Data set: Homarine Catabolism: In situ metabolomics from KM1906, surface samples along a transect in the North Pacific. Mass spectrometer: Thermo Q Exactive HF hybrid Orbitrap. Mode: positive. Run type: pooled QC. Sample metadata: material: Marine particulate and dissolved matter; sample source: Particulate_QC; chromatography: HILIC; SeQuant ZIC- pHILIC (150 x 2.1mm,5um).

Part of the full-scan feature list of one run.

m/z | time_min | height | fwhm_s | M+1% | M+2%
248.164 | 6.76 | 2.4e4 | 40 | - | -
134.106 | 6.78 | 4.8e4 | 21 | - | -
88.051 | 6.78 | 2.4e4 | 49 | - | -
318.951 | 6.79 | 6.7e4 | 13 | - | -
523.137 | 6.79 | 3.6e4 | 16 | - | -
264.108 | 6.79 | 3.1e4 | 18 | - | -
107.086 | 6.79 | 2.9e4 | 12 | - | -
127.076 | 6.79 | 2.9e4 | 21 | - | -
166.050 | 6.79 | 2.7e4 | 12 | - | -
144.066 | 6.81 | 4.5e4 | 30 | - | -
84.081 | 6.81 | 3.7e4 | 20 | - | -
340.349 | 6.81 | 3.2e4 | 22 | - | -
264.160 | 6.81 | 2.9e4 | 28 | - | -
68.050 | 6.81 | 2.3e4 | 5 | - | -
225.207 | 6.82 | 1.7e5 | 115 | - | -
520.356 | 6.82 | 5.1e4 | 24 | - | -
226.108 | 6.82 | 4.0e4 | 8 | - | -
526.887 | 6.82 | 2.6e4 | 6 | - | -
216.143 | 6.82 | 2.5e4 | 7 | - | -
147.081 | 6.84 | 4.6e4 | 29 | - | -
382.058 | 6.84 | 4.4e4 | 20 | - | -
196.064 | 6.84 | 4.3e4 | 12 | - | -
144.077 | 6.84 | 3.5e4 | 29 | - | -
112.087 | 6.84 | 2.8e4 | 9 | - | -
393.153 | 6.85 | 5.2e4 | 26 | - | -
213.137 | 6.85 | 3.5e4 | 20 | - | -
101.060 | 6.85 | 3.1e4 | 8 | - | -
236.113 | 6.85 | 3.0e4 | 61 | - | -
116.127 | 6.85 | 2.5e4 | 23 | - | -
258.145 | 6.85 | 2.5e4 | 54 | - | -
228.227 | 6.87 | 6.5e4 | 14 | - | -
171.085 | 6.87 | 4.9e4 | 51 | - | -
131.163 | 6.87 | 4.2e4 | 19 | - | -
330.264 | 6.87 | 3.2e4 | 50 | - | -
219.048 | 6.87 | 2.9e4 | 48 | - | -
236.074 | 6.87 | 2.8e4 | 34 | - | -
438.379 | 6.87 | 2.7e4 | 8 | - | -
227.103 | 6.87 | 2.7e4 | 15 | - | -
172.153 | 6.87 | 2.6e4 | 57 | - | -
112.062 | 6.88 | 7.6e4 | 13 | - | -
